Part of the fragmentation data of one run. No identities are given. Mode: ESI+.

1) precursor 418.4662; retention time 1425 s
<peaks>
221.039	100
279.131	76
280.191	13
248.091	13
222.081	13
400.211	8
306.038	7
</peaks>

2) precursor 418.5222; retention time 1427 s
<peaks>
221.087	100
279.112	62
248.091	10
306.091	8
222.045	7
280.113	5
382.202	4
219.049	4
</peaks>

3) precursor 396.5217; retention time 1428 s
<peaks>
378.231	100
360.229	57
343.197	46
361.214	25
379.227	15
325.221	15
342.242	14
208.080	14
221.091	10
233.112	7
307.197	7
243.150	5
297.205	5
362.215	4
279.149	4
344.240	4
324.226	4
283.140	3
226.107	3
215.133	3
220.156	3
334.267	3
267.135	3
264.154	3
209.063	3
232.104	2
269.173	2
</peaks>

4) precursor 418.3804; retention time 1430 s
<peaks>
221.048	100
279.124	91
222.067	11
248.081	9
306.107	8
280.109	6
401.118	4
400.241	3
399.257	3
218.023	3
249.040	2
376.117	2
</peaks>

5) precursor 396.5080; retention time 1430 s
<peaks>
378.246	100
360.232	53
343.229	42
361.236	27
325.193	19
379.215	18
342.226	12
208.074	11
260.213	9
243.126	7
215.105	6
221.079	6
307.238	5
227.018	4
344.233	4
279.200	4
259.139	3
324.214	3
211.180	3
267.112	3
326.145	3
232.116	3
239.059	2
203.137	2
233.137	2
209.130	2
</peaks>

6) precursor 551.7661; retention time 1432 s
<peaks>
497.383	100
515.407	66
498.382	47
533.385	31
516.392	25
534.341	11
497.561	8
337.287	3
455.384	2
456.308	2
</peaks>

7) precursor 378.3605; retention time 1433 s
<peaks>
360.263	100
343.134	78
208.127	45
261.108	33
361.229	29
342.295	27
209.045	18
215.058	14
324.177	14
200.026	13
260.146	12
297.148	11
256.073	9
242.026	7
325.271	7
351.117	6
232.086	6
285.024	6
250.023	6
202.898	5
319.149	5
234.148	5
249.148	5
231.012	4
333.117	4
278.148	4
307.147	3
206.116	3
</peaks>

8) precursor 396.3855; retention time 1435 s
<peaks>
378.254	100
360.232	64
343.216	35
361.190	24
208.090	15
221.120	14
325.209	11
245.152	8
307.186	8
342.206	6
261.208	6
215.079	6
225.127	6
243.120	6
379.265	5
279.203	4
217.091	3
233.163	3
257.077	3
213.023	3
227.077	2
315.117	2
326.174	2
344.224	2
</peaks>

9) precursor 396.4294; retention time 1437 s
<peaks>
378.218	100
360.247	53
343.197	46
361.232	19
325.225	17
379.284	10
208.087	10
243.138	9
342.195	8
221.113	8
307.238	5
245.128	5
215.066	4
232.130	4
267.247	4
203.180	3
233.155	3
249.115	3
260.187	3
344.214	3
297.189	3
238.179	3
227.114	2
266.148	2
213.063	2
285.174	2
</peaks>

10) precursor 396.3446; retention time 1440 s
<peaks>
378.239	100
360.221	74
343.210	66
361.236	26
325.205	20
208.064	17
342.238	9
379.204	9
215.135	9
307.209	8
221.127	8
227.069	7
203.139	5
220.152	5
279.167	4
211.119	4
362.187	4
324.300	3
213.116	3
267.170	3
243.199	3
255.178	3
223.147	3
209.108	3
285.123	3
231.134	3
232.103	3
239.079	2
</peaks>

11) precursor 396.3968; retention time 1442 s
<peaks>
378.260	100
360.231	61
343.196	44
361.213	29
325.218	22
208.115	18
342.213	15
379.245	11
221.102	9
297.194	8
265.116	7
239.143	6
307.168	5
267.206	5
326.227	5
243.087	4
227.174	4
220.113	4
284.149	4
359.868	3
277.173	3
266.159	3
344.133	3
245.163	3
285.191	2
229.216	2
261.201	2
244.195	2
</peaks>

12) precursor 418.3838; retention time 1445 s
<peaks>
221.071	100
279.117	75
222.049	16
247.994	13
306.170	11
400.328	10
382.242	5
390.059	5
401.148	5
356.367	4
372.242	3
280.171	3
222.930	3
263.086	3
368.148	2
316.242	2
367.179	2
383.273	2
280.992	2
</peaks>

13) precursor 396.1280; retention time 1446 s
<peaks>
378.249	100
360.254	57
343.207	42
361.217	24
325.197	23
208.068	15
307.197	13
342.236	11
221.122	11
379.215	10
377.225	7
333.174	7
215.103	6
285.174	6
227.063	5
279.158	5
243.092	5
260.195	5
203.165	4
225.169	4
324.221	4
261.159	3
239.119	3
233.160	3
220.148	3
361.333	3
266.121	3
350.197	2
</peaks>

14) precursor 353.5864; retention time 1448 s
<peaks>
271.127	100
335.193	92
253.114	60
317.191	44
318.256	21
235.093	20
336.247	15
272.124	13
243.228	11
285.181	10
254.175	8
280.148	7
335.413	7
229.086	5
308.164	4
259.220	4
269.304	4
251.148	3
275.116	3
238.992	3
242.023	3
260.087	3
326.227	3
297.117	3
307.340	2
296.836	2
293.148	2
281.023	2
</peaks>

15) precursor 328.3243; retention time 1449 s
<peaks>
310.171	100
282.249	30
205.179	27
223.161	22
311.210	9
281.179	7
</peaks>

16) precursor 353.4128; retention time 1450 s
<peaks>
335.216	100
271.126	83
253.151	37
317.211	30
272.146	15
235.133	13
336.221	11
285.176	9
318.231	5
254.091	5
286.162	4
245.129	4
329.397	4
243.147	3
236.112	3
210.051	3
225.069	3
261.203	3
257.086	3
259.101	2
326.117	2
</peaks>

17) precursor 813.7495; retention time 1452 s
<peaks>
353.244	100
389.252	90
371.236	50
335.201	50
317.262	24
271.144	18
235.158	10
795.525	6
777.526	6
336.190	3
372.243	3
390.324	2
297.220	2
288.198	2
</peaks>

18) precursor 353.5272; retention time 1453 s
<peaks>
271.141	100
335.234	79
253.135	55
317.192	49
235.063	17
318.181	11
336.246	10
272.130	8
285.249	7
297.170	6
286.148	6
245.097	5
254.122	4
226.055	4
227.209	3
209.023	3
308.242	2
268.086	2
273.086	2
293.274	2
</peaks>

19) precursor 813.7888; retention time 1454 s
<peaks>
389.248	100
353.226	99
335.258	37
371.237	31
271.177	22
317.262	19
795.486	10
354.253	9
390.283	8
235.083	7
777.469	6
796.516	5
291.189	4
372.215	3
293.137	3
759.524	3
261.119	3
737.243	2
259.180	2
285.219	2
</peaks>

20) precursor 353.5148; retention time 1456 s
<peaks>
271.137	100
335.222	85
253.148	38
317.199	33
336.199	18
272.097	12
254.085	10
235.108	10
285.150	7
243.113	5
318.176	5
297.272	4
286.256	4
259.206	4
285.992	4
227.088	3
245.107	3
293.211	3
334.086	2
201.086	2
</peaks>

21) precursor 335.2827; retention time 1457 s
<peaks>
317.181	100
209.104	39
253.079	35
235.136	23
211.024	10
255.149	10
250.023	9
225.992	8
210.097	8
242.211	7
267.082	6
264.961	6
307.085	6
249.210	6
225.149	5
235.992	5
254.023	4
241.142	4
279.151	4
320.335	3
280.023	3
</peaks>

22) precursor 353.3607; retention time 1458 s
<peaks>
271.142	100
335.214	78
253.117	67
317.190	45
235.109	15
254.106	10
336.189	9
318.201	8
285.191	8
225.200	8
209.110	5
261.133	5
300.273	4
279.273	4
293.098	4
272.067	4
297.063	4
275.244	3
239.992	3
245.199	3
246.179	3
329.851	3
211.127	2
248.148	2
286.194	2
</peaks>

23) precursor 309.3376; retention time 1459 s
<peaks>
291.143	100
251.179	29
207.117	22
247.235	20
290.803	5
</peaks>

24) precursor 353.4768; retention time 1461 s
<peaks>
335.213	100
271.135	91
253.101	36
317.195	22
336.213	16
235.116	15
285.123	13
318.134	11
209.100	6
297.107	5
275.211	5
243.193	4
245.058	4
228.086	4
261.148	4
336.813	3
279.117	3
248.054	3
272.154	3
249.208	3
311.138	3
254.073	3
317.332	2
223.089	2
286.164	2
307.367	2
227.058	2
</peaks>

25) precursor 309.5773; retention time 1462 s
<peaks>
291.123	100
220.992	5
251.117	5
273.241	4
</peaks>

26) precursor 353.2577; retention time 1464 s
<peaks>
335.218	100
271.122	68
253.101	30
317.217	24
307.200	15
235.077	12
297.160	10
265.078	10
285.075	8
227.124	7
225.167	6
243.131	5
307.347	4
334.148	4
329.357	4
275.173	3
336.215	3
311.182	3
247.156	3
290.164	2
329.136	2
285.282	2
</peaks>

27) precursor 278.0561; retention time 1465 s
<peaks>
249.242	100
258.930	45
</peaks>

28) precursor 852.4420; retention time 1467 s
<peaks>
777.015	100
777.530	61
607.936	44
608.445	37
692.998	35
755.537	32
664.988	32
693.478	27
511.320	26
664.485	25
826.520	22
572.437	21
493.327	20
572.927	18
394.241	18
778.016	17
727.488	17
494.323	15
756.421	14
693.956	14
439.280	14
395.275	13
642.385	13
488.346	12
474.360	12
608.915	11
805.568	11
564.367	11
</peaks>

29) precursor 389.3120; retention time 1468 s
<peaks>
353.220	100
371.210	74
335.215	69
271.060	14
243.126	14
307.184	8
371.380	7
317.230	7
235.128	6
343.106	5
333.211	5
352.280	4
245.174	4
253.259	4
351.232	3
295.172	3
329.117	3
271.220	3
283.117	3
293.367	3
267.211	2
370.245	2
274.961	2
</peaks>

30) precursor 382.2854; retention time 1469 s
<peaks>
364.203	100
238.098	87
365.271	40
266.035	35
265.107	33
363.171	24
246.180	22
294.078	22
322.180	19
298.081	19
211.086	15
277.242	15
250.929	14
282.992	14
367.929	13
226.992	12
282.149	12
211.897	11
237.148	10
224.148	9
325.180	9
254.022	9
323.929	8
312.149	8
329.210	7
339.993	7
273.210	5
339.114	3
</peaks>

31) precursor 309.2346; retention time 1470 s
<peaks>
291.167	100
280.158	10
247.211	10
290.128	7
264.117	6
262.017	5
212.148	5
253.086	4
274.023	2
</peaks>

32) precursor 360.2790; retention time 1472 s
<peaks>
242.116	100
333.148	93
324.305	66
342.240	56
281.180	54
279.148	37
205.086	36
248.117	35
341.143	32
289.992	30
249.023	29
206.023	25
343.217	23
241.773	22
213.054	21
257.117	19
215.022	17
351.180	15
306.239	10
305.270	7
341.248	6
</peaks>

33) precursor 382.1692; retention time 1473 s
<peaks>
266.044	100
364.247	82
238.041	80
363.160	73
254.961	38
345.200	35
284.062	24
304.742	24
307.092	18
267.077	17
213.146	17
296.148	17
354.211	16
335.942	15
365.148	13
201.085	10
307.288	10
363.338	9
259.179	8
283.191	8
277.106	7
255.208	6
322.085	6
334.148	6
335.242	6
263.303	6
267.960	6
351.055	6
</peaks>

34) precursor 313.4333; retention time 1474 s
<peaks>
259.148	100
276.117	46
231.180	38
258.180	20
277.180	16
268.178	12
295.178	11
</peaks>

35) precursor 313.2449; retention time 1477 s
<peaks>
276.148	100
277.179	71
251.954	19
</peaks>

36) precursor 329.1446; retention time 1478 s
<peaks>
310.122	100
311.103	49
307.929	32
219.023	29
202.054	23
223.224	21
205.075	17
282.992	17
310.246	14
203.148	13
296.055	13
275.054	13
200.960	13
256.023	12
268.284	9
213.085	9
241.042	7
293.054	6
253.085	6
270.928	5
264.929	5
274.053	5
282.208	5
269.145	3
293.289	3
</peaks>

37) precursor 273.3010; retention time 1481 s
<peaks>
245.024	100
254.086	56
242.523	56
255.178	21
</peaks>

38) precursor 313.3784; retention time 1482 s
<peaks>
295.117	100
271.083	21
</peaks>

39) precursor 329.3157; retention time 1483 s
<peaks>
310.854	100
301.065	92
314.054	89
310.102	69
227.054	56
282.180	49
311.043	42
204.898	41
311.283	34
219.044	25
203.023	24
283.086	21
273.117	17
216.962	16
301.165	14
256.054	13
237.208	13
241.083	11
</peaks>

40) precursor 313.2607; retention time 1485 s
<peaks>
295.185	100
200.086	55
248.242	55
285.242	30
267.116	25
214.805	20
294.220	19
253.146	7
268.239	6
271.205	5
217.074	2
</peaks>

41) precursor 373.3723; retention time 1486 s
<peaks>
355.241	100
337.210	24
319.252	13
356.212	11
247.074	7
227.162	5
355.413	5
255.149	4
313.225	3
285.117	3
213.107	3
221.041	3
309.201	3
209.116	3
300.148	3
263.180	2
253.230	2
241.130	2
273.215	2
314.114	2
</peaks>

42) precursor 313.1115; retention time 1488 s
<peaks>
208.055	100
214.086	98
295.080	69
298.148	54
234.086	39
294.180	32
296.054	27
285.116	21
219.116	19
277.241	17
</peaks>

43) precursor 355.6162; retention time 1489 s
<peaks>
337.246	100
319.252	74
338.152	41
225.154	33
328.019	28
328.235	27
293.099	26
257.898	25
312.992	19
205.028	15
211.135	14
213.113	13
281.145	12
289.086	11
291.179	11
338.302	11
241.117	10
310.091	9
295.086	9
285.087	9
221.179	9
209.054	9
229.085	9
272.971	9
293.313	9
301.162	8
260.148	8
247.024	8
</peaks>

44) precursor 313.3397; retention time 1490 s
<peaks>
295.148	100
</peaks>

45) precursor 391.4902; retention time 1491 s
<peaks>
355.250	100
337.241	86
309.228	29
373.236	25
356.266	19
319.298	15
273.193	13
374.163	7
225.146	7
320.167	6
327.135	6
338.304	6
370.242	6
255.128	4
275.099	4
295.295	3
315.211	3
274.023	3
233.116	2
209.098	2
204.976	2
346.069	2
208.896	2
</peaks>

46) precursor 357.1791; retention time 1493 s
<peaks>
313.083	100
338.194	94
240.015	63
328.200	49
339.182	39
297.117	22
320.305	21
258.010	21
311.210	21
310.220	19
222.146	19
278.242	17
274.117	17
313.243	16
286.992	14
279.211	13
315.023	13
314.023	12
260.148	11
253.961	11
300.086	11
227.023	10
255.211	10
246.118	10
296.085	9
240.992	9
328.305	7
203.085	7
</peaks>

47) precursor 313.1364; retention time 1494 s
<peaks>
294.106	100
285.050	79
295.242	48
225.148	37
268.227	27
215.054	27
270.168	21
214.054	21
266.240	19
216.085	17
277.268	14
237.992	14
270.992	13
255.148	11
294.346	10
280.961	7
252.208	4
</peaks>

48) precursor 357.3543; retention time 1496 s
<peaks>
313.064	100
338.236	86
321.148	84
255.898	71
253.148	67
311.242	67
271.085	55
273.117	45
241.086	45
212.991	25
221.210	22
313.242	21
339.143	7
330.237	5
</peaks>

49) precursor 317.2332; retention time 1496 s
<peaks>
261.141	100
273.211	69
299.178	60
215.053	40
298.284	38
242.054	29
255.210	29
201.085	28
281.117	21
286.086	20
229.117	19
204.022	18
280.177	13
257.113	13
262.022	7
</peaks>

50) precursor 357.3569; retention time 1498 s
<peaks>
313.159	100
329.054	18
221.116	16
203.095	16
202.054	14
321.117	11
269.021	9
251.055	7
277.079	5
339.081	2
</peaks>

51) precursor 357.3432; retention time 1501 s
<peaks>
339.158	100
325.016	76
277.273	67
200.025	35
321.153	34
301.086	33
227.117	32
243.930	28
255.117	27
269.117	25
315.022	14
313.083	10
220.083	8
302.835	5
323.111	4
248.956	3
</peaks>

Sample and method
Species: Salinispora
Acquired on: amaZon X
Preparation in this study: Crude extracts of Salinispora cultures analysed by LC-MS/MS in positive mode on an amaZon X ion-trap instrument.
Sample: method: positive mode, amaZon X ion trap; material: crude extract of culture
Study: Salinispora species from Brazil
